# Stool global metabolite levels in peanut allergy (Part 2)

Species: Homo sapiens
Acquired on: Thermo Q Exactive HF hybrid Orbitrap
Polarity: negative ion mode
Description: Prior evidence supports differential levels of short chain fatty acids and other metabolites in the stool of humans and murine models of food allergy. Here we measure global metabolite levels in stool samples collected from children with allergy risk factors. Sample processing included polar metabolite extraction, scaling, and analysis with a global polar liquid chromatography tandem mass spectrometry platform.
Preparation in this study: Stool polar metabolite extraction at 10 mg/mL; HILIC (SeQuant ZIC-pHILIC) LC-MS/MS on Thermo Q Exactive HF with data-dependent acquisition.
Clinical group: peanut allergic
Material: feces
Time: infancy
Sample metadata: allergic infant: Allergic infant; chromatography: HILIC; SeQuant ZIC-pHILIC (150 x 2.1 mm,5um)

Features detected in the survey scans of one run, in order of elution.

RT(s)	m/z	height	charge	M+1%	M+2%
362	131.071	2.9e5	-	-	-
362	411.225	1.6e5	-	-	-
362	216.087	1.3e5	-	-	-
362	473.189	8.8e4	-	-	-
362	318.167	8.6e4	-	-	-
362	122.024	8.4e4	-	-	-
362	146.064	8.1e4	-	-	-
362	88.039	7.8e4	-	-	-
362	218.013	6.0e4	-	-	-
362	71.049	4.8e4	-	-	-
362	151.984	4.7e4	-	-	-
362	122.967	4.7e4	-	-	-
363	208.075	2.5e5	-	-	-
363	186.077	1.9e5	-	-	-
363	275.125	1.2e5	-	-	-
363	228.037	1.1e5	-	-	-
363	389.091	9.9e4	-	-	-
363	104.042	8.1e4	-	-	-
363	157.069	7.8e4	-	-	-
363	293.100	7.4e4	-	-	-
363	249.024	7.2e4	-	-	-
363	219.087	4.7e4	-	-	-
364	105.055	2.5e5	-	-	-
364	383.168	1.2e5	-	-	-
364	165.003	1.0e5	-	-	-
364	257.114	7.8e4	-	-	-
364	103.021	5.9e4	-	-	-
364	202.072	5.3e4	-	-	-
364	263.579	4.7e4	-	-	-
366	207.087	1.3e5	-	-	-
366	106.040	7.9e4	-	-	-
366	160.007	4.8e4	-	-	-
367	171.138	8.5e4	-	-	-
367	130.087	8.1e4	-	-	-
367	257.078	7.5e4	-	-	-
367	178.034	6.9e4	-	-	-
367	133.050	6.6e4	-	-	-
367	243.051	5.6e4	-	-	-
367	129.055	4.7e4	-	-	-
369	260.104	1.9e5	-	-	-
369	121.029	1.2e5	-	-	-
369	193.072	1.0e5	-	-	-
369	113.024	5.9e4	-	-	-
369	151.984	5.6e4	-	-	-
369	135.045	5.4e4	-	-	-
369	199.170	4.8e4	-	-	-
370	160.061	3.4e5	-	-	-
370	179.038	1.8e5	-	-	-
370	206.996	1.1e5	-	-	-
370	90.970	9.7e4	-	-	-
370	175.025	6.9e4	-	-	-
370	110.975	6.5e4	-	-	-
370	114.935	5.4e4	-	-	-
372	117.055	1.4e5	-	-	-
372	201.088	6.6e4	-	-	-
372	131.043	6.4e4	-	-	-
374	144.975	3.2e5	-	-	-
374	142.050	1.1e5	-	-	-
374	327.108	1.1e5	-	-	-
375	185.068	1.5e5	-	-	-
375	436.230	8.5e4	-	-	-
375	110.975	6.7e4	-	-	-
375	281.099	6.3e4	-	-	-
375	123.901	4.9e4	-	-	-
376	88.039	6.8e4	-	-	-
376	145.014	6.2e4	-	-	-
377	195.033	1.4e5	-	-	-
377	277.086	7.3e4	-	-	-
377	190.017	5.7e4	-	-	-
377	103.998	5.2e4	-	-	-
377	220.084	5.1e4	-	-	-
379	258.146	3.4e5	1	14	-
379	124.006	1.6e5	-	-	-
379	733.388	6.7e4	-	-	-
379	301.101	6.5e4	-	-	-
379	217.063	6.4e4	-	-	-
379	233.060	6.1e4	-	-	-
379	263.579	5.4e4	-	-	-
379	144.029	5.3e4	-	-	-
379	420.199	5.0e4	-	-	-
379	164.071	5.0e4	-	-	-
380	130.050	2.2e5	-	-	-
380	141.055	1.5e5	-	-	-
380	224.056	8.1e4	-	-	-
380	315.127	7.8e4	2	53	-
380	217.061	6.2e4	-	-	-
380	251.113	5.5e4	-	-	-
380	385.135	5.4e4	-	-	-
380	73.017	5.0e4	-	-	-
382	128.992	2.5e5	-	-	-
382	157.123	1.7e5	-	-	-
382	297.084	1.2e5	-	-	-
382	250.104	1.0e5	-	-	-
382	175.024	1.0e5	-	-	-
382	217.035	8.2e4	-	-	-
382	209.056	7.6e4	-	-	-
382	122.024	5.8e4	-	-	-
382	117.018	5.8e4	-	-	-
382	459.137	5.6e4	-	-	-
382	96.976	5.3e4	-	-	-
382	401.154	5.1e4	-	-	-
382	222.991	4.8e4	-	-	-
383	129.044	2.5e5	-	-	-
383	160.561	2.3e5	-	-	-
383	134.018	2.2e5	-	-	-
383	134.074	2.2e5	-	-	-
383	288.156	1.5e5	-	-	-
383	174.055	1.3e5	-	-	-
383	96.969	1.2e5	-	-	-
383	291.153	1.2e5	-	-	-
383	223.082	1.1e5	-	-	-
383	130.087	9.7e4	-	-	-
383	131.034	8.4e4	-	-	-
383	256.094	6.6e4	-	-	-
383	305.088	6.4e4	-	-	-
383	160.598	6.0e4	-	-	-
383	278.124	5.8e4	-	-	-
383	271.130	5.7e4	-	-	-
383	364.125	5.5e4	-	-	-
385	101.023	3.7e5	-	-	-
385	527.279	1.4e5	-	-	-
385	218.996	7.9e4	-	-	-
385	383.044	5.7e4	-	-	-
385	233.155	5.6e4	-	-	-
385	380.176	5.4e4	-	-	-
385	219.123	5.0e4	-	-	-
385	146.024	5.0e4	-	-	-
386	224.041	1.4e5	-	-	-
386	95.979	8.1e4	-	-	-
386	232.065	7.4e4	-	-	-
386	336.130	6.6e4	-	-	-
386	107.865	6.6e4	-	-	-
387	85.028	2.4e5	-	-	-
387	249.061	2.3e5	-	-	-
387	193.978	2.0e5	-	-	-
387	349.161	1.7e5	-	-	-
387	173.045	1.7e5	-	-	-
387	245.028	1.6e5	-	-	-
387	87.044	1.5e5	-	-	-
387	131.023	1.0e5	-	-	-
387	317.105	8.5e4	-	-	-
387	165.055	8.4e4	-	-	-
387	194.045	6.8e4	-	-	-
389	380.156	3.8e5	1	17	-
389	188.056	3.3e5	-	-	-
389	379.172	3.1e5	-	-	-
389	300.352	2.5e5	-	-	-
389	197.042	2.0e5	-	-	-
389	124.007	1.6e5	-	-	-
389	316.105	1.4e5	-	-	-
389	219.106	1.4e5	-	-	-
389	205.071	1.3e5	-	-	-
389	144.037	1.1e5	-	-	-
389	127.039	1.0e5	-	-	-
389	92.021	8.0e4	-	-	-
389	146.053	7.7e4	-	-	-
390	130.050	3.1e5	-	-	-
390	144.066	2.3e5	-	-	-
390	345.080	2.1e5	-	-	-
390	135.044	1.9e5	-	-	-
390	183.027	1.9e5	-	-	-
390	230.088	1.5e5	-	-	-
390	231.098	1.3e5	-	-	-
390	186.578	1.1e5	-	-	-
390	255.233	1.1e5	-	-	-
390	229.098	1.0e5	-	-	-
390	332.104	9.8e4	-	-	-
390	234.069	9.8e4	-	-	-
390	171.138	9.6e4	-	-	-
390	231.051	9.4e4	-	-	-
390	327.128	8.4e4	-	-	-
390	218.008	7.9e4	-	-	-
392	385.060	2.2e5	-	-	-
392	161.118	2.0e5	-	-	-
392	177.076	1.6e5	-	-	-
392	141.055	1.4e5	-	-	-
392	161.021	1.0e5	-	-	-
392	304.130	9.1e4	-	-	-
392	163.006	8.0e4	-	-	-
392	161.019	7.1e4	-	-	-
393	160.561	3.4e5	-	-	-
393	112.985	3.1e5	-	-	-
393	365.054	2.8e5	-	-	-
393	431.221	2.1e5	1	18	-
393	319.121	1.9e5	-	-	-
393	443.032	1.2e5	-	-	-
393	93.000	1.1e5	-	-	-
393	147.034	9.9e4	-	-	-
393	210.126	9.7e4	-	-	-
393	331.084	9.6e4	-	-	-
395	326.124	3.4e5	-	-	-
395	101.023	3.0e5	-	-	-
395	300.349	3.0e5	-	-	-
395	183.054	2.8e5	-	-	-
395	87.022	2.0e5	-	-	-
395	121.029	1.5e5	-	-	-
395	374.164	1.2e5	-	-	-
395	245.007	9.0e4	-	-	-
395	80.011	7.8e4	-	-	-
397	176.040	3.4e5	-	-	-
397	161.531	3.3e5	-	-	-
397	203.032	2.4e5	-	-	-
397	113.054	2.1e5	-	-	-
397	160.971	2.1e5	-	-	-
397	135.050	2.0e5	-	-	-
397	84.950	1.9e5	-	-	-
397	157.123	1.7e5	-	-	-
397	161.076	1.0e5	-	-	-
397	101.059	9.7e4	-	-	-
397	147.098	9.4e4	-	-	-
397	160.599	9.1e4	-	-	-
397	238.072	8.8e4	-	-	-
397	165.055	8.6e4	-	-	-
397	351.089	8.5e4	-	-	-
397	114.935	8.3e4	-	-	-
397	334.119	7.9e4	-	-	-
397	161.124	7.3e4	-	-	-
398	380.992	3.6e5	-	-	-
398	130.050	2.9e5	-	-	-
398	343.103	2.3e5	1	18	-
398	86.993	2.2e5	-	-	-
398	161.066	1.8e5	-	-	-
398	167.034	1.3e5	-	-	-
398	365.085	1.1e5	-	-	-
398	161.493	1.1e5	-	-	-
398	115.076	1.0e5	-	-	-
398	352.108	1.0e5	-	-	-
398	337.113	9.5e4	-	-	-
398	180.473	8.9e4	-	-	-
398	116.071	8.7e4	-	-	-
398	367.071	8.2e4	-	-	-
398	114.055	7.8e4	-	-	-
398	107.873	7.0e4	-	-	-
398	160.965	6.6e4	-	-	-
398	91.039	5.4e4	-	-	-
398	134.036	4.7e4	-	-	-
400	353.105	3.3e5	1	20	-
400	335.115	3.1e5	-	-	-
400	71.013	3.0e5	-	-	-
400	135.045	2.8e5	-	-	-
400	345.178	2.3e5	1	11	-
400	190.017	2.0e5	-	-	-
400	325.114	1.5e5	-	-	-
400	117.055	1.5e5	-	-	-
400	115.039	1.5e5	-	-	-
400	101.060	1.2e5	-	-	-
400	147.033	1.1e5	-	-	-
400	88.039	9.9e4	-	-	-
400	207.087	8.4e4	-	-	-
400	494.152	6.4e4	-	-	-
401	127.039	3.7e5	-	-	-
401	163.039	3.4e5	-	-	-
401	173.092	2.8e5	-	-	-
401	172.061	1.8e5	-	-	-
401	93.000	1.5e5	-	-	-
401	99.044	1.1e5	-	-	-
401	175.024	9.1e4	-	-	-
401	345.119	8.7e4	-	-	-
401	167.001	8.0e4	-	-	-
401	189.992	6.8e4	-	-	-
403	112.029	2.1e5	-	-	-
403	88.011	1.8e5	-	-	-
403	112.073	1.3e5	-	-	-
403	216.087	9.6e4	-	-	-
403	261.109	8.9e4	-	-	-
403	206.996	8.4e4	-	-	-
403	305.105	7.3e4	-	-	-
405	100.985	3.7e5	-	-	-
405	327.024	3.5e5	1	9	31
405	143.107	1.4e5	-	-	-
405	309.083	1.1e5	-	-	-
405	104.042	9.3e4	-	-	-
405	220.061	8.9e4	-	-	-
405	113.048	8.1e4	-	-	-
405	144.038	8.0e4	-	-	-
405	236.056	6.8e4	-	-	-
405	119.034	6.3e4	-	-	-
405	443.192	6.2e4	-	-	-
406	147.029	1.9e5	-	-	-
406	363.108	1.5e5	1	16	-
406	169.061	1.4e5	-	-	-
406	191.019	1.2e5	-	-	-
406	177.077	9.6e4	-	-	-
406	115.039	8.7e4	-	-	-
406	410.087	8.7e4	-	-	-
406	367.013	8.1e4	-	-	-
406	181.630	7.3e4	-	-	-
407	160.972	1.0e5	-	-	-
407	196.028	6.4e4	-	-	-
409	131.071	2.3e5	-	-	-
409	424.103	1.3e5	-	-	-
409	112.022	1.2e5	-	-	-
409	385.091	6.9e4	-	-	-
409	137.024	6.5e4	-	-	-
409	146.053	6.0e4	-	-	-
409	455.169	5.7e4	-	-	-
409	331.142	5.5e4	-	-	-
409	180.962	4.8e4	-	-	-
410	110.998	1.4e5	-	-	-
410	134.053	1.0e5	-	-	-
410	175.019	9.6e4	-	-	-
410	327.045	9.4e4	-	-	-
410	226.036	6.5e4	-	-	-
410	182.009	6.3e4	-	-	-
410	242.994	5.2e4	-	-	-
412	190.071	3.0e5	-	-	-
412	130.087	1.4e5	-	-	-
412	159.029	1.3e5	-	-	-
412	116.071	8.8e4	-	-	-
412	103.020	8.6e4	-	-	-
412	434.142	4.7e4	-	-	-
414	89.007	1.5e5	-	-	-
414	324.023	1.5e5	-	-	-
414	265.044	1.3e5	-	-	-
414	121.029	1.2e5	-	-	-
414	111.040	1.2e5	-	-	-
414	175.102	8.4e4	-	-	-
414	461.189	7.2e4	-	-	-
414	487.132	6.7e4	-	-	-
414	181.138	6.5e4	-	-	-
414	74.990	5.8e4	-	-	-
414	96.976	5.6e4	-	-	-
414	103.998	5.0e4	-	-	-
414	245.066	4.7e4	-	-	-
414	233.154	4.7e4	-	-	-
414	315.127	4.7e4	-	-	-
415	194.996	1.4e5	-	-	-
415	130.050	1.1e5	-	-	-
415	477.136	6.4e4	-	-	-
415	419.131	6.2e4	-	-	-
415	189.040	5.3e4	-	-	-
417	157.050	2.7e5	-	-	-
417	501.264	1.7e5	1	24	-
417	187.072	1.2e5	-	-	-
417	116.071	6.7e4	-	-	-
417	123.901	5.3e4	-	-	-
418	181.007	2.5e5	-	-	-
418	143.107	1.3e5	-	-	-
418	111.041	9.6e4	-	-	-
418	133.078	8.7e4	-	-	-
418	101.060	7.0e4	-	-	-
418	244.094	5.9e4	-	-	-
418	123.901	5.7e4	-	-	-
420	164.110	8.6e4	-	-	-
420	164.034	8.4e4	-	-	-
420	173.045	7.9e4	-	-	-
420	259.063	6.5e4	-	-	-
420	103.058	6.3e4	-	-	-
420	418.147	5.5e4	-	-	-
422	279.068	2.2e5	-	-	-
422	202.108	9.2e4	-	-	-
422	164.108	8.7e4	-	-	-
422	210.126	8.2e4	-	-	-
422	115.076	8.0e4	-	-	-
423	245.078	2.6e5	-	-	-
423	134.046	1.7e5	-	-	-
423	291.152	1.4e5	2	51	-
423	87.044	1.3e5	-	-	-
423	213.007	1.1e5	-	-	-
423	307.061	1.0e5	-	-	-
423	201.057	9.8e4	-	-	-
423	435.125	9.6e4	-	-	-
423	459.173	9.5e4	-	-	-
423	447.173	9.3e4	-	-	-
423	133.022	9.1e4	-	-	-
423	417.162	6.6e4	-	-	-
423	358.169	5.8e4	-	-	-
426	73.028	1.8e5	-	-	-
426	261.079	1.7e5	-	-	-
426	130.087	1.4e5	-	-	-
426	404.130	1.2e5	-	-	-
426	405.206	8.7e4	-	-	-
426	408.141	8.6e4	-	-	-
428	253.130	1.9e5	-	-	-
428	85.028	1.2e5	-	-	-
428	440.176	1.1e5	-	-	-
430	351.112	1.2e5	-	-	-
430	230.071	9.3e4	-	-	-
431	84.008	2.9e5	-	-	-
431	232.087	2.7e5	-	-	-
431	180.033	2.3e5	-	-	-
431	246.991	1.8e5	-	-	-
431	188.060	1.6e5	-	-	-
431	263.023	1.5e5	-	-	-
431	121.789	9.6e4	-	-	-
432	131.071	3.1e5	-	-	-
432	234.098	2.6e5	-	-	-
432	134.053	2.4e5	-	-	-
432	219.050	5.3e4	-	-	-
434	100.985	3.1e5	-	-	-
434	159.029	1.2e5	-	-	-
434	77.841	6.6e4	-	-	-
435	304.151	2.2e5	-	-	-
435	210.088	1.5e5	-	-	-
435	192.059	5.0e4	-	-	-
437	96.229	1.9e5	-	-	-
437	121.790	1.7e5	-	-	-
437	145.050	1.7e5	-	-	-
437	197.045	1.5e5	-	-	-
437	70.699	1.3e5	-	-	-
